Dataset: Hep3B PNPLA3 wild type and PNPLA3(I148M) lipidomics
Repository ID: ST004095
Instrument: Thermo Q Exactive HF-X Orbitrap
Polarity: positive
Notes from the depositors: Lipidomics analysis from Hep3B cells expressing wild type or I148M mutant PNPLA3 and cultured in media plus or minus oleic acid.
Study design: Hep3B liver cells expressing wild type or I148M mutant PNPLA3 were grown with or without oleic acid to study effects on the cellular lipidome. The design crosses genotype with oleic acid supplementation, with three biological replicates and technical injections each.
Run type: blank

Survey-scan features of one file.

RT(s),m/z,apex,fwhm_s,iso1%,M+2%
1153,273.0620,1.2e5,8,-,-
1153,255.2317,1.2e5,47,-,-
1153,413.3237,1.2e5,17,-,-
1153,425.3649,1.1e5,12,-,-
1153,1043.9474,1.1e5,4,-,-
1153,457.3492,1.1e5,11,-,-
1153,232.1808,1.1e5,10,-,-
1153,502.3168,1.0e5,7,-,-
1153,269.1746,9.5e4,7,-,-
1153,452.3583,9.3e4,7,-,-
1153,229.1046,9.0e4,7,-,-
1153,647.6256,1.9e5,19,-,-
1153,801.7267,1.8e5,138,-,-
1153,321.2404,1.3e5,24,-,-
1153,281.1729,1.1e5,18,-,-
1153,996.9142,8.6e4,12,-,-
1154,309.2269,1.3e5,69,-,-
1154,258.1699,9.9e4,18,-,-
1155,621.6001,1.1e5,8,-,-
1155,203.0590,1.1e5,12,-,-
1155,250.1780,9.6e4,19,-,-
1155,564.5356,9.3e4,10,-,-
1155,987.8882,9.1e4,9,-,-
1155,432.2382,8.8e4,9,-,-
1156,784.7289,1.1e5,20,-,-
1158,595.5086,1.7e5,33,-,-
1158,291.2527,1.2e5,6,-,-
1158,218.1077,1.1e5,12,-,-
1158,983.8138,9.0e4,11,-,-
1158,760.2194,8.1e4,5,-,-
1159,1294.1723,1.4e5,6,-,-
1159,740.7054,1.4e5,20,-,-
1159,241.1796,1.3e5,4,-,-
1159,483.2718,1.1e5,38,-,-
1159,416.3728,8.0e4,12,-,-
1160,1002.9075,1.7e5,193,-,-
1160,428.3849,1.6e5,121,-,-
1160,372.3211,1.5e5,70,-,-
1160,207.1589,1.2e5,17,-,-
1160,660.5164,1.1e5,21,-,-
1160,287.0806,1.1e5,6,-,-
1160,761.6482,8.8e4,7,-,-
1161,251.2005,1.5e5,113,-,-
1161,353.1359,1.1e5,21,-,-
1161,616.4630,9.7e4,14,-,-
1161,300.2895,9.1e4,8,-,-
1161,272.2583,8.4e4,7,-,-
1161,408.3085,8.1e4,6,-,-
1161,369.3110,1.6e5,36,-,-
1161,270.2426,1.6e5,61,-,-
1161,520.3328,1.5e5,42,-,-
1161,818.7263,1.4e5,24,-,-
1161,452.3579,1.3e5,12,-,-
1161,271.1691,1.2e5,38,-,-
1161,288.2532,1.1e5,24,-,-
1161,995.9123,1.1e5,12,-,-
1161,299.2581,9.9e4,5,-,-
1161,281.2951,9.8e4,19,-,-
1162,1550.3962,1.9e5,4,-,-
1162,815.7786,1.5e5,30,-,-
1162,792.6026,1.4e5,25,-,-
1162,496.3850,1.1e5,31,-,-
1162,309.2041,1.1e5,10,-,-
1162,762.6990,1.1e5,6,-,-
1162,834.7300,9.0e4,7,-,-
1163,696.2189,1.4e5,28,-,-
1163,425.2871,1.4e5,60,-,-
1163,266.1384,1.2e5,19,-,-
1163,707.0820,1.1e5,12,-,-
1163,759.5230,1.1e5,5,-,-
1163,225.1960,9.9e4,16,-,-
1164,1007.9433,1.2e5,34,-,-
1164,970.8905,1.1e5,20,-,-
1164,274.2009,8.7e4,6,-,-
1166,806.7231,1.6e5,13,-,-
1166,353.2299,1.4e5,8,-,-
1166,572.4636,1.3e5,21,-,-
1166,369.2982,1.2e5,16,-,-
1166,439.2307,1.2e5,12,-,-
1166,784.7284,1.2e5,9,-,-
1166,680.5774,1.1e5,13,-,-
1166,211.1692,1.1e5,25,-,-
1166,216.1594,1.1e5,26,-,-
1166,540.4109,1.0e5,9,-,-
1166,326.2535,9.3e4,9,-,-
1167,281.2474,1.6e5,127,-,-
1167,509.4746,1.5e5,18,-,-
1167,492.3670,1.3e5,24,-,-
1167,642.6017,1.3e5,18,-,-
1167,325.2726,1.2e5,4,-,-
1167,757.6936,1.2e5,12,-,-
1167,686.4391,8.0e4,6,-,-
1168,229.1047,1.3e5,6,-,-
1168,537.5081,1.3e5,32,-,-
1168,821.6016,1.2e5,18,-,-
1168,447.3450,1.2e5,28,-,-
1168,268.1754,1.1e5,13,-,-
1168,258.1699,9.6e4,7,-,-
1169,780.7074,1.7e5,14,-,-
1169,246.1699,1.5e5,53,-,-
1169,478.3160,1.5e5,31,-,-
1169,577.5127,1.2e5,38,-,-
1169,835.6181,1.2e5,11,-,-
1169,432.2377,1.1e5,4,-,-
1169,409.3710,1.5e5,160,-,-
1169,558.4216,1.1e5,14,-,-
1169,870.7543,1.1e5,4,-,-
1170,1570.3674,1.8e5,4,105,-
1170,547.0717,1.5e5,12,-,-
1170,314.2687,1.4e5,72,-,-
1170,533.5410,1.4e5,9,-,-
1170,203.0590,1.3e5,12,-,-
1170,287.0804,1.1e5,9,-,-
1171,645.6624,1.5e5,39,-,-
1171,227.1276,1.1e5,6,-,-
1171,805.6072,9.9e4,12,-,-
1171,209.0808,9.8e4,7,-,-
1171,258.2063,8.0e4,5,-,-
1172,409.1984,1.3e5,83,-,-
1172,535.5026,1.2e5,5,-,-
1173,308.2794,1.4e5,80,-,-
1173,698.6497,1.3e5,12,-,-
1173,312.9879,1.2e5,11,-,-
1173,974.8708,1.1e5,7,-,-
1173,401.3243,1.1e5,18,-,-
1174,816.7179,1.1e5,6,-,-
1174,271.2267,1.1e5,4,-,-
1174,983.8136,1.1e5,12,-,-
1174,408.3321,1.0e5,4,-,-
1175,1294.1741,1.5e5,4,-,-
1175,567.5730,1.3e5,20,-,-
1175,280.2633,1.2e5,15,-,-
1175,275.2004,1.2e5,9,-,-
1175,251.1490,1.2e5,5,-,-
1175,353.2298,1.1e5,9,-,-
1175,518.3693,9.1e4,6,-,-
1176,658.6244,1.2e5,67,-,-
1176,1030.9273,7.8e4,8,-,-
1177,804.7180,1.1e5,7,-,-
1177,505.0441,9.2e4,21,-,-
1177,302.7914,9.2e4,34,-,-
1177,646.6325,1.7e5,72,-,-
1177,327.2517,1.4e5,34,-,-
1177,635.5772,1.3e5,38,-,-
1177,241.1797,1.3e5,46,-,-
1177,248.1240,1.2e5,18,-,-
1177,233.1535,1.2e5,11,-,-
1177,269.1746,8.7e4,8,-,-
1178,752.7491,8.3e4,4,-,-
1179,651.5722,1.6e5,70,-,-
1179,355.2824,1.4e5,59,-,-
1179,299.2581,1.2e5,17,-,-
1179,797.6878,1.2e5,28,-,-
1179,421.2006,1.1e5,12,-,-
1179,260.1857,1.1e5,8,-,-
1179,216.1231,9.2e4,7,-,-
1179,680.5781,9.0e4,5,-,-
1180,281.2474,1.7e5,72,-,-
1180,244.1544,1.5e5,9,-,-
1180,203.0591,1.4e5,4,-,-
1180,321.2406,1.3e5,7,-,-
1180,661.6614,1.1e5,8,-,-
1180,775.6739,1.1e5,9,-,-
1180,498.9010,9.0e4,13,-,-
1180,540.4107,8.2e4,6,-,-
1181,493.4746,1.4e5,78,-,-
1181,308.2430,1.4e5,22,-,-
1181,559.5172,1.3e5,19,-,-
1182,675.6578,1.8e5,95,-,-
1182,617.6336,1.8e5,69,-,-
1182,280.2634,1.4e5,39,-,-
1182,284.2946,1.3e5,43,-,-
1182,399.3467,1.0e5,14,-,-
1182,224.1855,9.9e4,8,-,-
1182,549.4823,9.5e4,7,-,-
1182,216.9227,8.4e4,6,-,-
1183,481.4437,1.2e5,10,-,-
1183,207.1591,1.2e5,23,-,-
1183,299.2216,1.1e5,11,-,-
1184,218.1386,1.4e5,40,-,-
1184,784.7292,1.3e5,16,-,-
1184,369.3111,1.2e5,12,-,-
1185,1751.4777,1.8e5,4,-,-
1185,259.1903,1.3e5,42,-,-
1185,309.2045,1.3e5,11,-,-
1185,353.1358,1.2e5,17,-,-
1185,252.1806,1.1e5,9,-,-
1185,224.1492,8.0e4,8,-,-
1186,251.1491,1.1e5,7,-,-
1186,671.6085,1.0e5,12,-,-
1186,401.3525,1.0e5,13,-,-
1186,535.5031,8.3e4,8,-,-
1186,269.0743,1.1e5,30,-,-
1187,241.2162,1.4e5,19,-,-
1187,464.3574,1.2e5,20,-,-
1187,463.3537,1.2e5,18,-,-
1187,262.0502,9.3e4,13,-,-
1187,533.5417,9.2e4,5,-,-
1188,558.4214,1.4e5,17,-,-
1188,679.6044,1.3e5,66,-,-
